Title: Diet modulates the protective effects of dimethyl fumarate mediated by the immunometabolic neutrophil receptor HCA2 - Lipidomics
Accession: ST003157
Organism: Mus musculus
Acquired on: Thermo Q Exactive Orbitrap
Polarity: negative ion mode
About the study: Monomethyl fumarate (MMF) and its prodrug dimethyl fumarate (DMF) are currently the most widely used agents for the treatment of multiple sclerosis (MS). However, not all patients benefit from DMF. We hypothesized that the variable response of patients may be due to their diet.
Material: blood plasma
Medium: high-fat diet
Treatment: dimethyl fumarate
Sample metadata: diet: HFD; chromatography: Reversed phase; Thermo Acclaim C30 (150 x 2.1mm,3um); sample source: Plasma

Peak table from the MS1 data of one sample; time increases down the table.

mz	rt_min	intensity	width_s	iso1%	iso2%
427.322	5.56	6.6e4	7	-	-
499.379	5.56	6.1e4	33	-	-
590.447	5.62	4.7e5	23	39	-
634.472	5.62	5.6e4	5	-	-
496.949	5.62	3.6e4	30	-	-
577.485	5.64	6.6e4	14	-	-
510.373	5.64	5.9e4	7	-	-
923.508	5.69	6.2e5	14	40	-
741.382	5.69	3.9e5	9	-	-
809.369	5.69	3.7e5	9	-	-
877.357	5.69	3.6e5	9	-	-
762.535	5.69	2.4e5	15	-	-
503.412	5.69	1.9e5	26	-	-
561.324	5.69	1.6e5	14	-	-
946.493	5.69	1.1e5	7	-	-
525.394	5.69	8.8e4	30	-	-
1008.471	5.73	5.8e5	10	35	-
691.504	5.73	4.0e5	11	52	-
631.483	5.73	3.8e5	11	55	-
1144.447	5.73	2.2e5	17	-	-
945.487	5.73	1.1e5	25	-	-
872.495	5.77	6.3e5	10	68	-
940.484	5.77	5.4e5	10	50	-
588.898	5.77	2.7e5	19	-	-
821.497	5.77	2.6e5	10	-	-
794.480	5.77	1.6e5	10	-	-
459.327	5.77	1.2e5	24	-	-
751.920	5.77	8.7e4	16	-	-
520.910	5.82	4.6e5	10	-	-
293.176	5.82	4.0e5	10	-	-
315.042	5.82	3.8e5	10	13	-
283.264	5.82	3.1e5	8	-	-
351.252	5.82	2.7e5	8	-	-
361.164	5.82	2.6e5	13	-	-
590.420	5.82	2.2e5	13	33	-
441.089	5.82	1.9e5	16	25	-
325.184	5.82	1.9e5	13	-	-
759.177	5.82	1.9e5	8	-	-
344.998	5.82	1.8e5	13	-	-
523.378	5.82	1.8e5	33	42	-
368.242	5.82	1.7e5	8	-	-
803.533	5.82	1.7e5	10	-	-
465.341	5.82	1.7e5	16	-	-
534.926	5.82	1.5e5	19	-	-
602.914	5.82	1.2e5	20	-	-
452.923	5.82	1.2e5	16	-	-
578.869	5.82	1.2e5	11	-	-
547.958	5.82	1.1e5	19	-	-
572.436	5.82	1.1e5	10	-	-
1065.431	5.82	1.0e5	8	-	-
677.434	5.82	9.3e4	8	-	-
510.882	5.82	7.0e4	20	-	-
409.312	5.86	7.4e5	13	33	-
650.441	5.86	2.9e5	21	59	-
881.521	5.86	8.1e4	10	54	-
670.902	5.86	6.7e4	30	-	-
692.414	5.90	1.2e5	12	-	-
656.886	5.90	1.1e5	94	-	-
760.401	5.90	1.1e5	11	-	-
964.364	5.90	6.7e4	12	-	-
828.389	5.90	6.1e4	12	30	-
624.426	5.95	6.3e5	20	39	7
564.404	5.95	5.7e5	13	32	7
971.627	5.95	9.4e4	11	-	-
593.407	5.95	5.0e4	8	-	-
896.377	5.95	4.7e4	14	-	-
1032.352	5.95	4.7e4	14	-	-
970.616	5.95	4.0e4	8	-	-
1368.766	6.01	2.3e5	12	64	30
786.510	6.01	5.8e4	22	48	-
1436.754	6.01	4.7e4	9	68	-
477.396	6.01	4.3e4	16	29	-
536.389	6.07	2.0e5	14	35	7
602.447	6.07	1.3e5	12	39	-
655.423	6.07	1.2e5	10	44	14
576.473	6.07	6.0e4	22	-	-
490.358	6.07	5.2e4	10	-	-
606.385	6.07	4.8e4	9	32	-
604.377	6.07	4.6e4	17	45	-
1253.774	6.07	3.8e4	8	118	-
594.394	6.07	3.7e4	15	57	-
676.457	6.07	3.5e4	14	61	-
560.436	6.10	5.5e5	8	35	6
573.455	6.10	1.8e5	10	41	-
572.437	6.10	1.1e5	10	-	-
640.369	6.10	5.7e4	10	40	-
595.436	6.10	5.2e4	13	47	-
796.552	6.10	3.5e4	22	53	-
590.447	6.13	5.6e5	10	32	5
842.557	6.13	1.3e5	15	57	-
780.547	6.15	1.6e5	10	46	-
841.504	6.15	7.0e4	13	53	16
746.500	6.18	5.7e4	14	50	-
479.357	6.20	3.5e4	17	47	-
645.499	6.23	7.7e4	12	36	-
1444.795	6.23	4.5e4	9	57	-
705.520	6.26	1.4e5	10	46	14
818.557	6.26	5.0e4	12	-	-
672.450	6.26	4.8e4	9	32	-
1004.190	6.26	4.0e4	9	72	-
762.509	6.29	2.1e5	11	44	13
1135.708	6.29	1.2e5	19	79	40
1339.708	6.29	5.7e4	9	62	-
1395.787	6.29	5.4e4	10	45	-
949.522	6.29	5.3e4	16	59	-
743.537	6.29	3.6e4	29	63	-
750.536	6.32	1.5e5	11	56	-
776.500	6.32	3.5e4	8	-	-
769.552	6.35	1.1e5	19	46	-
1534.848	6.37	1.4e5	9	86	38
704.533	6.37	6.2e4	11	-	-
1119.716	6.40	5.5e5	10	82	31
586.452	6.40	1.3e5	14	36	-
1234.743	6.40	8.9e4	11	78	-
911.463	6.40	8.6e4	8	94	-
1117.700	6.40	4.3e4	6	-	-
1356.765	6.42	5.8e5	11	78	30
1133.694	6.42	1.6e5	11	85	-
1424.753	6.42	1.5e5	9	66	-
637.433	6.42	1.2e5	11	-	-
903.465	6.42	1.2e5	11	64	-
1492.740	6.42	6.5e4	9	-	-
817.504	6.45	3.5e5	14	41	16
616.462	6.45	2.7e5	11	34	-
735.531	6.45	2.3e5	11	58	-
1470.809	6.45	1.9e5	13	91	49
947.504	6.45	8.0e4	14	-	-
724.874	6.45	7.7e4	113	-	-
885.492	6.45	6.0e4	11	-	-
925.523	6.48	2.6e5	13	54	21
982.378	6.48	1.5e5	8	45	-
829.489	6.48	1.3e5	10	-	-
675.509	6.48	1.2e5	9	32	-
738.509	6.48	9.7e4	11	60	-
782.499	6.48	8.5e4	12	-	-
803.518	6.48	8.4e4	9	-	-
555.442	6.48	6.7e4	24	54	-
876.482	6.48	6.4e4	10	-	-
749.547	6.48	6.4e4	10	-	-
316.948	6.48	5.7e4	13	-	-
860.848	6.48	4.9e4	16	-	-
642.439	6.50	5.4e5	8	33	-
778.415	6.50	3.0e5	8	27	-
710.427	6.50	2.7e5	6	30	-
854.499	6.50	2.2e5	10	-	-
1388.790	6.50	2.1e5	10	70	40
846.402	6.50	2.1e5	8	51	-
914.390	6.50	2.0e5	8	68	-
531.443	6.50	1.9e5	10	29	-
659.430	6.50	1.7e5	8	-	-
577.452	6.50	1.6e5	8	-	-
1050.365	6.50	1.1e5	8	-	-
632.411	6.50	1.0e5	6	-	-
564.937	6.50	8.6e4	14	-	-
1118.352	6.50	8.2e4	8	-	-
731.536	6.50	7.7e4	14	-	-
1015.492	6.50	6.5e4	11	-	-
796.515	6.50	5.9e4	24	-	-
714.845	6.50	5.0e4	17	-	-
605.889	6.50	4.3e4	17	-	-
673.877	6.50	3.6e4	24	-	-
842.556	6.53	1.5e5	16	67	-
1394.780	6.53	9.4e4	10	-	-
646.857	6.53	5.6e4	26	-	-
538.404	6.53	4.4e4	14	-	-
497.168	6.53	4.2e4	17	-	-
836.373	6.53	3.9e4	8	-	-
857.518	6.56	1.5e5	13	54	-
546.393	6.56	4.9e4	6	-	-
793.504	6.61	3.9e5	16	48	13
578.420	6.61	1.3e5	12	23	-
738.890	6.61	5.0e4	52	-	-
861.492	6.61	5.0e4	16	64	-
761.546	6.64	5.0e5	11	42	-
872.547	6.64	1.7e5	13	59	24
638.441	6.64	1.7e5	13	46	-
905.520	6.64	1.7e5	10	56	17
829.534	6.64	1.2e5	8	31	-
474.362	6.64	8.1e4	10	30	-
897.522	6.64	7.7e4	8	43	-
701.525	6.66	1.5e5	11	60	-
686.466	6.66	9.9e4	12	-	-
520.377	6.66	7.3e4	10	36	-
1033.497	6.66	7.2e4	8	-	-
965.509	6.66	6.6e4	10	-	-
958.417	6.66	5.1e4	5	-	-
821.517	6.66	4.2e4	7	-	-
812.523	6.66	4.1e4	10	58	-
754.453	6.66	3.7e4	10	-	-
550.425	6.69	8.0e4	14	35	-
764.552	6.69	5.2e4	10	-	-
548.409	6.69	4.2e4	12	-	-
756.462	6.69	4.1e4	7	-	-
890.429	6.69	3.8e4	14	-	-
1305.754	6.72	1.9e5	9	58	29
846.530	6.72	8.7e4	27	55	-
610.446	6.72	7.5e4	15	40	-
1373.743	6.72	5.0e4	7	77	-
529.427	6.75	3.1e5	18	46	-
1444.797	6.75	2.5e5	11	83	80
